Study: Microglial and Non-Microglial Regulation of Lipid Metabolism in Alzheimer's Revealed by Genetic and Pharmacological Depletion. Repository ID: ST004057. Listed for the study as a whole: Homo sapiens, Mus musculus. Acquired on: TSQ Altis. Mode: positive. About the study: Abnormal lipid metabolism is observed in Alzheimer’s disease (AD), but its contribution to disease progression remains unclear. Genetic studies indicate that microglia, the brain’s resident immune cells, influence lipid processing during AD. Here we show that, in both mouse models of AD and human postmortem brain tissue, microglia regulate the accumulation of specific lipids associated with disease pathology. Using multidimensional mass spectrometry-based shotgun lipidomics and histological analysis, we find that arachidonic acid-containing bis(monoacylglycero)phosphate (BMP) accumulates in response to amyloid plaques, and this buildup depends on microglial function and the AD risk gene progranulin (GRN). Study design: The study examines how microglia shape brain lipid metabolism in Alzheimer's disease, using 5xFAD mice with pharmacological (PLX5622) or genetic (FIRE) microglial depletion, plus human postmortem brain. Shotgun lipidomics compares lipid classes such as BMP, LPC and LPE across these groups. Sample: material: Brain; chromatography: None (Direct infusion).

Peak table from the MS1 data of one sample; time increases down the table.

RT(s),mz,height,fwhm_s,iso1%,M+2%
2,535.3,6.2e5,11,-,-
2,665.8,4.2e5,3,-,-
3,866.4,6.0e5,2,-,-
4,636.4,7.8e5,9,-,-
5,718.9,4.1e5,3,-,-
5,710.4,5.9e5,16,-,-
5,856.3,4.2e5,3,-,-
5,882.8,3.2e5,3,-,-
6,654.4,6.6e5,14,-,-
6,973.5,3.5e5,13,-,-
6,521.6,3.4e5,4,-,-
6,971.4,3.3e5,14,-,-
6,993.8,3.1e5,8,-,-
6,593.3,9.4e5,27,-,-
6,585.2,7.8e5,21,-,-
6,554.9,6.1e5,6,-,-
6,643.1,5.4e5,7,-,-
6,897.5,5.4e5,16,-,-
6,853.0,4.0e5,5,-,-
7,649.7,4.6e5,5,-,-
7,594.6,6.2e5,5,-,-
7,839.8,4.5e5,4,-,-
7,622.9,4.4e5,6,-,-
8,704.7,7.1e5,4,-,-
8,944.8,4.9e5,4,-,-
8,876.4,4.2e5,19,-,-
8,898.2,4.0e5,9,-,-
8,976.7,3.3e5,6,-,-
9,532.0,1.1e6,3,-,-
9,629.2,7.6e5,15,-,-
9,624.5,6.1e5,5,-,-
9,644.7,5.2e5,7,-,-
9,534.6,4.8e5,4,-,-
9,610.6,4.0e5,7,-,-
9,962.3,3.8e5,7,-,-
9,860.1,3.4e5,4,-,-
9,515.9,8.3e5,5,-,-
9,621.3,6.2e5,45,-,-
9,533.6,5.9e5,7,-,-
9,953.6,3.4e5,15,-,-
9,650.7,3.1e5,3,-,-
10,642.7,6.2e5,5,-,-
10,585.8,6.1e5,8,-,-
10,823.7,4.5e5,6,-,-
10,978.8,3.4e5,8,-,-
10,640.9,5.1e5,11,-,-
10,861.7,4.3e5,3,-,-
10,871.2,3.9e5,8,-,-
10,958.6,3.4e5,19,-,-
10,911.5,3.0e5,10,-,-
11,713.4,1.0e6,3,-,-
11,552.3,7.1e5,20,-,-
11,855.8,3.8e5,4,-,-
11,917.9,3.5e5,5,-,-
11,951.2,3.4e5,4,-,-
12,532.3,1.5e6,22,-,-
12,624.3,9.2e5,2,-,-
12,615.6,6.3e5,6,-,-
12,623.6,5.8e5,7,-,-
12,940.5,4.5e5,38,-,-
12,673.1,7.2e5,4,-,-
12,512.8,6.5e5,4,-,-
12,622.0,5.1e5,4,-,-
12,990.6,3.5e5,20,-,-
13,821.6,4.2e5,7,-,-
13,911.2,3.5e5,8,-,-
13,982.5,5.4e5,6,64,-
13,861.4,3.5e5,3,-,-
13,728.0,3.2e5,5,-,-
13,975.5,3.1e5,5,-,-
13,941.1,3.0e5,4,-,-
14,641.5,5.5e5,18,-,-
14,855.1,4.6e5,5,-,-
14,608.9,4.3e5,13,-,-
14,751.5,1.2e6,5,-,-
14,950.4,5.3e5,6,-,-
15,558.2,6.6e5,4,-,-
15,598.7,6.0e5,6,-,-
15,666.1,3.4e5,3,-,-
15,959.6,3.1e5,13,-,-
15,909.8,3.0e5,7,-,-
15,587.9,3.0e5,3,-,-
15,558.8,1.2e6,10,-,-
15,609.4,1.2e6,2,-,-
15,583.6,7.0e5,6,-,-
15,581.7,6.0e5,3,-,-
15,910.3,5.3e5,11,-,-
16,715.5,6.0e5,18,-,-
16,698.8,5.3e5,5,-,-
16,877.3,5.0e5,14,-,-
16,854.0,3.9e5,7,-,-
16,848.1,6.5e5,5,-,-
16,625.1,5.4e5,8,-,-
16,594.7,4.3e5,8,-,-
16,829.7,3.8e5,3,-,-
17,512.9,4.3e5,3,-,-
17,906.2,3.4e5,18,-,-
17,917.2,3.0e5,5,-,-
17,660.0,6.2e5,8,-,-
17,599.8,5.5e5,5,-,-
17,874.3,5.2e5,7,-,-
17,652.8,4.2e5,3,-,-
18,513.3,1.7e6,3,51,-
18,557.6,9.3e5,41,-,-
18,642.1,6.0e5,6,-,-
18,897.3,3.8e5,7,-,-
18,983.6,3.4e5,2,-,-
18,982.2,5.5e5,3,-,-
18,990.3,4.0e5,6,-,-
18,893.2,3.9e5,4,88,-
18,869.2,3.4e5,5,-,-
18,980.0,3.0e5,7,-,-
18,985.8,3.0e5,9,-,-
19,578.2,5.0e5,8,-,-
19,960.7,3.6e5,15,-,-
19,900.1,3.4e5,3,-,-
19,973.3,3.0e5,7,-,-
19,627.5,7.0e5,5,-,-
19,727.5,4.7e5,288,-,-
19,522.4,4.5e5,4,-,-
19,902.2,3.0e5,6,-,-
20,686.0,5.5e5,4,-,-
20,822.8,3.2e5,7,-,-
20,855.9,5.2e5,7,-,-
20,567.5,3.9e5,5,-,-
20,637.8,3.5e5,7,-,-
20,939.1,3.4e5,3,-,-
21,596.5,7.7e5,6,-,-
21,582.5,7.1e5,3,-,-
21,883.5,7.0e5,4,-,-
21,643.4,5.8e5,37,-,-
21,713.7,3.7e5,6,-,-
21,691.8,3.6e5,5,-,-
21,887.2,3.5e5,2,-,-
21,527.1,6.3e5,9,-,-
21,643.9,4.8e5,11,-,-
21,955.5,4.7e5,11,-,-
21,920.2,3.1e5,7,85,-
21,875.1,3.0e5,6,-,-
22,592.9,5.8e5,6,-,-
22,965.4,3.6e5,7,72,-
22,904.1,3.6e5,9,-,-
22,667.6,3.2e5,7,-,-
22,999.4,3.0e5,19,-,-
22,561.4,1.0e6,10,-,-
22,861.5,6.3e5,6,-,-
22,555.0,5.7e5,15,-,-
22,778.9,3.8e5,7,-,-
22,915.1,3.6e5,18,-,-
22,716.9,3.3e5,3,-,-
22,953.4,3.2e5,10,-,-
22,994.7,3.1e5,12,-,-
23,559.2,1.3e6,17,-,-
23,595.3,5.4e5,10,-,-
23,698.4,5.2e5,27,-,-
23,581.3,4.7e5,10,-,-
23,869.6,4.1e5,7,-,-
23,978.8,3.6e5,4,-,-
23,949.6,3.5e5,10,-,-
24,631.0,8.6e5,5,-,-
24,684.6,6.0e5,4,-,-
24,650.5,4.4e5,13,-,-
24,698.9,4.2e5,4,-,-
24,897.3,3.3e5,4,-,-
24,753.7,3.2e5,2,-,-
24,897.5,6.5e5,25,-,-
24,577.6,5.5e5,12,-,-
24,514.4,5.2e5,7,-,-
24,585.9,4.5e5,6,-,-
24,901.0,3.8e5,5,-,-
24,900.1,3.8e5,6,-,-
24,964.5,3.4e5,15,-,-
24,970.9,3.1e5,13,-,-
25,558.1,6.6e5,15,-,-
25,936.5,4.1e5,291,-,-
25,869.4,3.2e5,12,-,-
25,555.6,7.6e5,23,-,-
25,685.1,5.9e5,8,-,-
25,639.9,5.0e5,17,-,-
25,593.6,4.8e5,5,-,-
26,560.1,6.0e5,8,-,-
26,643.0,4.1e5,3,-,-
26,901.8,4.0e5,6,-,-
26,976.4,3.7e5,285,-,-
26,623.8,3.4e5,9,-,-
26,972.1,3.2e5,4,-,-
26,639.2,8.5e5,9,-,-
26,559.6,7.3e5,6,-,-
26,507.9,5.5e5,6,-,-
26,961.6,4.3e5,29,-,-
26,665.4,3.9e5,5,-,-
26,975.5,3.2e5,14,-,-
27,732.7,5.3e5,4,-,-
27,648.8,4.7e5,7,-,-
27,728.3,4.4e5,4,-,-
27,729.6,3.7e5,5,-,-
27,909.5,3.3e5,12,-,-
27,636.3,9.0e5,4,-,-
27,576.5,7.3e5,8,-,-
27,551.2,6.9e5,13,-,-
27,751.9,5.4e5,4,-,-
27,944.0,3.6e5,7,-,-
27,992.2,3.0e5,8,-,-
27,966.6,3.0e5,9,-,-
28,714.4,8.7e5,3,-,-
28,715.4,8.3e5,6,-,-
28,771.4,5.6e5,6,-,-
28,595.6,5.6e5,2,-,-
28,924.3,4.8e5,3,92,-
28,934.7,4.4e5,4,-,-
28,609.9,4.1e5,14,-,-
28,582.3,4.1e5,7,-,-
28,970.5,3.6e5,30,-,-
28,539.3,7.2e5,26,-,-
28,710.7,5.0e5,3,-,-
28,899.1,3.2e5,9,-,-
28,691.7,3.1e5,4,-,-
29,960.2,8.5e5,2,-,-
29,959.1,4.8e5,3,-,-
29,534.9,4.7e5,6,-,-
29,962.6,4.0e5,26,-,-
29,625.1,4.4e5,8,-,-
29,892.0,3.3e5,5,-,-
29,615.9,3.0e5,3,-,-
30,561.0,8.5e5,4,-,-
30,641.4,5.9e5,31,-,-
30,894.4,4.2e5,16,-,-
30,988.6,3.2e5,38,94,-
30,727.1,3.1e5,4,-,-
30,975.1,3.1e5,4,-,-
30,779.5,1.2e6,5,-,-
30,536.2,9.4e5,4,-,-
30,684.6,5.7e5,14,-,-
30,627.6,5.4e5,5,-,-
30,824.2,4.2e5,4,-,-
30,623.3,3.7e5,8,-,-
30,914.0,3.7e5,12,-,-
30,912.9,3.0e5,7,-,-
31,601.2,9.3e5,21,-,-
31,596.8,5.4e5,6,-,-
31,690.3,3.8e5,5,-,-
31,904.8,3.6e5,4,-,-
31,726.4,1.1e6,3,-,-
31,553.2,8.6e5,24,-,-
31,557.2,8.5e5,9,-,-
31,527.5,5.2e5,3,-,-
31,598.9,4.6e5,4,-,-
31,902.7,4.3e5,7,66,-
31,668.7,4.0e5,13,-,-
31,914.8,3.7e5,8,-,-
31,856.0,3.7e5,9,-,-
31,951.3,3.5e5,9,-,-
31,727.8,3.5e5,5,-,-
32,635.9,1.1e6,6,-,-
32,514.6,7.7e5,3,-,-
32,640.5,5.6e5,12,-,-
32,871.9,3.3e5,9,-,-
32,882.5,5.1e5,24,-,-
32,650.3,3.6e5,6,-,-
33,522.2,5.8e5,6,-,-
33,594.5,3.4e5,7,-,-
33,923.9,5.5e5,4,72,-
33,922.6,4.2e5,4,-,-
33,621.6,4.1e5,10,-,-
33,654.4,4.0e5,276,-,-
33,881.6,3.7e5,13,-,-
33,534.5,3.6e5,4,-,-
33,646.8,3.1e5,7,-,-
34,801.4,9.7e5,6,-,-
34,581.3,8.9e5,4,-,-
34,514.3,5.4e5,33,-,-
34,581.9,4.0e5,4,-,-
34,648.7,3.9e5,4,-,-
34,797.5,1.4e6,2,-,-
34,584.1,1.2e6,2,-,-
34,586.2,6.0e5,13,-,-
34,731.7,5.2e5,5,-,-
34,604.5,4.5e5,6,-,-
34,586.7,3.4e5,6,-,-
35,515.0,8.1e5,3,-,-
35,513.3,6.0e5,27,-,-
35,928.7,5.5e5,19,-,-
35,893.5,4.0e5,19,-,-
35,715.6,4.0e5,5,-,-
35,858.2,3.8e5,6,-,-
35,902.4,3.5e5,12,-,-
35,660.0,3.4e5,4,-,-
35,959.5,3.0e5,20,-,-
35,510.6,7.8e5,5,-,-
35,580.3,7.4e5,6,-,-
35,869.6,5.8e5,11,-,-
35,728.5,4.7e5,35,-,-
35,628.9,4.2e5,4,-,-
35,507.9,3.7e5,3,-,-
35,864.2,3.0e5,10,-,-
36,610.3,5.3e5,8,-,-
36,652.4,4.4e5,12,-,-
36,690.0,3.4e5,6,-,-
36,990.3,3.2e5,9,-,-
36,559.1,1.1e6,3,-,-
36,686.9,6.5e5,6,-,-
36,585.5,5.1e5,10,-,-
36,745.0,4.7e5,5,-,-
36,624.7,4.3e5,17,-,-
36,666.3,4.2e5,281,-,-
36,665.2,4.2e5,9,-,-
36,518.8,3.9e5,4,-,-
36,747.8,3.6e5,4,-,-
37,612.4,1.2e6,4,-,-
37,724.7,5.6e5,3,-,-
37,949.6,5.0e5,7,-,-
37,730.0,4.5e5,10,-,-
37,596.2,3.9e5,9,-,-
37,942.1,3.1e5,9,-,-
37,957.6,6.0e5,9,-,-
37,636.0,4.3e5,4,-,-
37,877.1,3.2e5,9,-,-
38,556.6,7.9e5,11,-,-
38,561.2,7.6e5,6,-,-
38,551.5,5.5e5,4,-,-
38,553.8,5.1e5,9,-,-
38,686.1,4.4e5,8,-,-
38,727.9,3.4e5,5,-,-
38,873.9,3.2e5,4,-,-
38,553.0,7.0e5,12,-,-
38,875.5,4.7e5,10,-,-
38,733.8,3.9e5,8,-,-
38,962.0,3.1e5,9,-,-
38,918.0,3.1e5,4,-,-
39,576.3,7.7e5,13,-,-
39,944.3,4.6e5,11,-,-
39,595.0,4.2e5,3,-,-
39,981.4,4.1e5,9,-,-
39,608.4,3.6e5,4,-,-
39,933.0,3.1e5,6,-,-
39,542.8,3.0e5,4,-,-
39,554.4,8.4e5,10,-,-
39,914.4,8.1e5,4,54,-
39,560.0,6.5e5,9,-,-
39,645.0,6.2e5,7,-,-
39,916.5,4.9e5,21,-,-
39,534.4,4.7e5,14,-,-
39,698.1,4.4e5,14,-,-
39,610.9,3.8e5,3,-,-
39,957.1,3.3e5,5,-,-
39,956.1,3.0e5,4,-,-
39,995.4,3.0e5,29,-,-
40,570.9,7.2e5,6,-,-
40,584.2,4.8e5,20,-,-
40,648.6,3.7e5,5,-,-
40,892.3,3.6e5,3,-,-
40,919.3,3.3e5,6,-,-
40,641.3,7.8e5,9,-,-
40,874.4,7.2e5,15,-,-
40,876.5,6.1e5,9,-,-
40,640.6,5.6e5,24,-,-
40,629.8,4.9e5,4,-,-
40,606.7,4.8e5,6,-,-
40,860.1,4.4e5,4,-,-
40,667.3,4.0e5,26,-,-
40,909.4,3.8e5,267,-,-
41,673.3,7.8e5,2,-,-
41,557.0,6.7e5,7,-,-
41,773.5,6.5e5,277,-,-
41,598.6,5.5e5,7,-,-
41,593.5,5.5e5,3,-,-
41,596.8,4.1e5,13,-,-
41,717.0,4.0e5,2,-,-
41,932.3,3.2e5,12,-,-
41,778.1,3.2e5,3,-,-
41,690.0,3.1e5,12,-,-
41,747.4,6.9e5,27,-,-
41,577.9,4.3e5,12,-,-
41,719.0,4.1e5,10,-,-
41,533.7,4.1e5,4,-,-
41,615.8,3.7e5,3,-,-
42,679.4,1.2e6,280,-,-
42,745.1,4.8e5,4,-,-
42,645.7,4.3e5,8,-,-
42,649.5,3.9e5,6,-,-
42,715.7,3.2e5,5,-,-
42,889.0,3.1e5,5,-,-
42,625.1,7.9e5,4,-,-
42,624.2,5.4e5,3,-,-
43,902.7,6.7e5,7,75,-
43,901.6,5.6e5,8,-,-
43,886.4,3.8e5,279,-,-
43,845.8,3.5e5,9,-,-
43,990.6,3.5e5,8,-,-
43,824.1,3.4e5,4,-,-
43,716.3,3.3e5,5,-,-
43,638.3,8.5e5,7,-,-
43,576.6,6.3e5,4,-,-
43,956.5,5.1e5,14,-,-
43,642.6,5.0e5,269,-,-
43,959.7,3.4e5,6,-,-
43,541.6,3.3e5,2,-,-
44,689.4,9.2e5,6,-,-
44,690.5,7.7e5,11,-,-
44,871.4,6.4e5,8,-,-
